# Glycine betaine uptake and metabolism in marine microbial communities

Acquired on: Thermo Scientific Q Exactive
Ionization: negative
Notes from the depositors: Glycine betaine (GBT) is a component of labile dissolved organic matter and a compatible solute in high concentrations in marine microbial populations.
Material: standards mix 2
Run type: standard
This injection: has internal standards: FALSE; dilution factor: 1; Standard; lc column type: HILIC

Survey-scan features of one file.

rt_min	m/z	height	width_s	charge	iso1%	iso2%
11.47	102.0549	1.6e5	20	-	-	-
11.49	210.0593	1.4e5	21	-	-	-
11.49	237.1245	9.0e4	12	-	-	-
11.49	257.9216	8.4e4	8	-	-	-
11.50	122.0350	3.4e5	6	-	-	-
11.50	65.0134	2.9e5	7	-	-	-
11.50	61.9982	2.4e5	10	-	-	-
11.50	175.0618	2.1e5	22	-	-	-
11.52	272.9247	2.0e5	34	-	-	-
11.54	108.0114	4.7e5	13	-	-	-
11.54	203.9284	1.2e5	8	-	-	-
11.55	60.8696	6.3e5	19	-	-	-
11.55	141.0548	1.8e5	27	-	-	-
11.55	89.0232	1.0e5	7	-	-	-
11.57	82.0399	3.2e5	15	-	-	-
11.57	61.0092	1.8e5	11	-	-	-
11.58	91.0290	4.8e5	5	-	-	-
11.58	156.9424	3.6e5	56	-	-	-
11.58	185.0451	2.1e5	35	-	-	-
11.60	191.9753	8.9e4	4	-	-	-
11.62	132.9834	5.1e5	67	-	-	-
11.63	97.0648	1.5e5	23	-	-	-
11.63	214.0808	1.3e5	11	-	-	-
11.65	114.9351	2.3e5	7	-	-	-
11.66	148.9611	4.3e5	63	-	-	-
11.68	180.9575	4.5e5	40	-	-	-
11.68	253.9029	2.0e5	7	-	-	-
11.68	162.9594	1.3e5	19	-	-	-
11.70	145.0511	6.5e5	5	-	-	-
11.70	91.0290	6.4e5	9	-	-	-
11.70	131.0354	4.8e5	7	-	-	-
11.70	136.0507	3.9e5	5	-	-	-
11.70	148.0508	3.9e5	5	-	-	-
11.70	118.0401	3.5e5	12	-	-	-
11.70	68.0130	2.9e5	13	-	-	-
11.70	61.0035	2.9e5	14	-	-	-
11.70	189.0776	2.4e5	13	-	-	-
11.70	246.9301	2.4e5	14	-	-	-
11.70	228.0024	2.1e5	13	-	-	-
11.70	198.9557	1.8e5	47	-	-	-
11.70	147.0668	1.5e5	11	-	-	-
11.70	115.0027	1.4e5	8	-	-	-
11.70	198.0780	1.2e5	7	-	-	-
11.71	238.9487	2.7e5	17	-	-	-
11.71	280.9058	2.6e5	18	-	-	-
11.71	256.9469	1.9e5	27	-	-	-
11.71	134.9810	1.9e5	76	-	-	-
11.71	161.0451	1.5e5	29	-	-	-
11.71	96.0080	1.3e5	20	-	-	-
11.71	208.9497	8.4e4	12	-	-	-
11.73	140.9647	4.6e5	34	-	-	-
11.73	172.9762	3.5e5	31	-	-	-
11.73	222.9148	2.7e5	32	-	-	-
11.73	206.9522	2.7e5	46	-	-	-
11.73	190.9744	2.1e5	41	-	-	-
11.73	214.9335	1.8e5	50	-	-	-
11.73	244.9037	1.7e5	8	-	-	-
11.73	61.0086	1.4e5	18	-	-	-
11.74	188.9539	1.9e5	54	-	-	-
11.74	80.0106	1.8e5	53	-	-	-
11.74	256.9115	1.4e5	9	-	-	-
11.74	256.8910	9.5e4	7	-	-	-
11.76	122.9665	1.2e5	11	-	-	-
11.76	338.8964	1.2e5	8	-	-	-
11.78	60.9567	3.4e5	32	-	-	-
11.78	74.0235	1.0e5	10	-	-	-
11.79	248.9224	1.2e5	10	-	-	-
11.79	76.9688	1.0e5	6	-	-	-
11.81	88.0029	2.2e5	43	-	-	-
11.81	133.9842	1.9e5	17	-	-	-
11.81	245.9141	1.6e5	7	-	-	-
11.81	129.0548	1.4e5	19	-	-	-
11.82	184.9374	2.2e5	28	-	-	-
11.82	199.1699	1.4e5	16	-	-	-
11.82	112.9982	1.4e5	52	-	-	-
11.84	60.9670	5.5e5	11	-	-	-
11.84	173.0451	2.7e5	11	-	-	-
11.86	61.0270	3.9e5	15	-	-	-
11.87	168.0272	1.9e5	8	-	-	-
11.90	124.0506	2.3e5	10	-	-	-
11.90	186.0781	2.2e5	10	-	-	-
11.90	186.0254	1.6e5	10	-	-	-
11.92	114.9351	2.5e5	10	-	-	-
11.94	61.0036	2.5e5	15	-	-	-
11.95	60.9671	5.6e5	12	-	-	-
11.95	213.0730	1.6e5	32	-	-	-
11.95	214.0806	1.4e5	28	-	-	-
11.97	61.0171	6.4e5	7	-	-	-
11.97	88.0392	6.3e5	12	-	-	-
11.97	115.0027	1.5e5	10	-	-	-
11.97	198.0781	1.4e5	12	-	-	-
11.97	102.0550	1.1e5	13	-	-	-
11.97	118.0080	6.9e4	7	-	-	-
11.98	61.0041	2.4e5	7	-	-	-
11.98	63.9995	1.5e5	9	-	-	-
12.00	85.0284	1.9e5	29	-	-	-
12.00	110.0349	1.7e5	8	-	-	-
12.00	189.0775	1.6e5	14	-	-	-
12.00	96.0080	1.3e5	12	-	-	-
12.00	231.9747	1.3e5	10	-	-	-
12.00	117.9277	1.3e5	15	-	-	-
12.00	162.0667	1.2e5	9	-	-	-
12.00	114.0186	1.1e5	10	-	-	-
12.02	99.0189	1.2e5	15	-	-	-
12.03	123.9011	1.8e5	13	-	-	-
12.03	191.9819	1.7e5	13	-	-	-
12.03	72.0079	1.3e5	10	-	-	-
12.05	157.0512	3.0e5	14	-	-	-
12.05	107.0241	1.4e5	11	-	-	-
12.08	249.9703	1.3e5	13	-	-	-
12.09	103.9978	5.8e5	103	-	-	-
12.09	140.0180	2.8e5	14	-	-	-
12.09	173.0825	1.1e5	8	-	-	-
12.11	61.0359	2.8e5	49	-	-	-
12.11	134.0463	2.0e5	20	-	-	-
12.11	215.0740	1.7e5	38	-	-	-
12.12	139.0255	2.0e5	15	-	-	-
12.14	129.0548	1.5e5	9	-	-	-
12.14	185.0451	1.3e5	16	-	-	-
12.19	171.1385	1.4e5	35	-	-	-
12.19	146.0715	1.2e5	8	-	-	-
12.20	92.0243	6.6e5	5	-	-	-
12.20	65.0134	6.0e5	8	-	-	-
12.20	136.0507	6.0e5	6	-	-	-
12.20	131.0353	5.6e5	5	-	-	-
12.20	163.0618	5.3e5	4	-	-	-
12.20	68.0130	5.0e5	11	-	-	-
12.20	148.0508	4.9e5	6	-	-	-
12.20	120.0557	4.8e5	8	-	-	-
12.20	82.0287	4.8e5	7	-	-	-
12.20	81.0446	4.4e5	8	-	-	-
12.20	121.0510	4.3e5	4	-	-	-
12.20	95.0240	4.2e5	7	-	-	-
12.20	130.0402	4.2e5	7	-	-	-
12.20	171.0669	4.1e5	6	-	-	-
12.20	118.0400	4.1e5	6	-	-	-
12.20	150.0665	4.0e5	6	-	-	-
12.20	122.0349	4.0e5	6	-	-	-
12.20	105.0448	3.8e5	7	-	-	-
12.20	175.0613	3.6e5	6	-	-	-
12.20	540.0547	3.6e5	11	-	-	-
12.20	186.0781	3.4e5	6	-	-	-
12.20	107.0241	3.3e5	7	-	-	-
12.20	133.0511	3.1e5	9	-	-	-
12.20	82.0399	3.0e5	10	-	-	-
12.20	111.0553	2.7e5	11	-	-	-
12.20	124.0507	2.6e5	9	-	-	-
12.20	121.0397	2.5e5	10	-	-	-
12.20	147.0668	2.2e5	25	-	-	-
12.20	138.0189	2.0e5	26	-	-	-
12.20	97.0396	1.7e5	9	-	-	-
12.20	133.9842	1.4e5	29	-	-	-
12.20	198.9557	9.6e4	17	-	-	-
12.22	60.8696	6.5e5	13	-	-	-
12.22	61.0042	2.7e5	11	-	-	-
12.23	61.0275	2.6e5	12	-	-	-
12.23	61.0099	1.9e5	18	-	-	-
12.27	114.9352	3.4e5	22	-	-	-
12.31	247.0814	2.4e5	12	-	-	-
12.31	115.0027	1.1e5	13	-	-	-
12.31	129.0548	1.0e5	10	-	-	-
12.33	265.0797	1.7e5	9	-	-	-
12.34	287.0616	1.5e5	9	-	-	-
12.36	114.9352	2.9e5	15	-	-	-
12.36	272.9247	1.5e5	18	-	-	-
12.36	96.0080	1.3e5	13	-	-	-
12.36	159.0669	1.2e5	9	-	-	-
12.36	87.0188	9.9e4	6	-	-	-
12.37	60.9671	5.7e5	11	-	-	-
12.37	118.0080	1.0e5	5	-	-	-
12.39	63.9995	1.6e5	6	-	-	-
12.39	221.0668	9.6e4	6	-	-	-
12.40	157.0512	2.4e5	4	-	-	-
12.40	184.9374	1.5e5	28	-	-	-
12.40	100.0393	1.1e5	5	-	-	-
12.42	61.0269	3.2e5	32	-	-	-
12.43	61.9913	1.4e5	6	-	-	-
12.43	246.9300	1.4e5	22	-	-	-
12.45	60.8696	6.8e5	12	-	-	-
12.45	210.0593	1.6e5	27	-	-	-
12.46	61.0093	2.2e5	17	-	-	-
12.46	189.9787	2.1e5	11	-	-	-
12.48	147.0290	2.3e5	44	-	-	-
12.50	60.9566	3.5e5	112	-	-	-
12.50	61.0045	2.4e5	14	-	-	-
12.50	207.9768	1.8e5	15	-	-	-
12.50	788.9331	1.8e5	10	-	-	-
12.53	172.9762	3.7e5	16	-	-	-
12.53	96.0080	1.1e5	6	-	-	-
12.54	156.9985	3.9e5	11	-	-	-
12.54	139.0004	3.0e5	12	-	-	-
12.54	221.0666	1.5e5	9	-	-	-
12.54	103.0026	1.5e5	15	-	-	-
12.56	114.0187	1.0e5	6	-	-	-
12.57	112.9982	1.6e5	10	-	-	-
12.57	146.0716	1.1e5	8	-	-	-
12.60	161.0449	4.5e5	27	-	-	-
12.60	278.5285	1.4e5	10	-	-	-
12.60	195.0507	1.0e5	6	-	-	-
12.62	243.0488	2.0e5	34	-	-	-
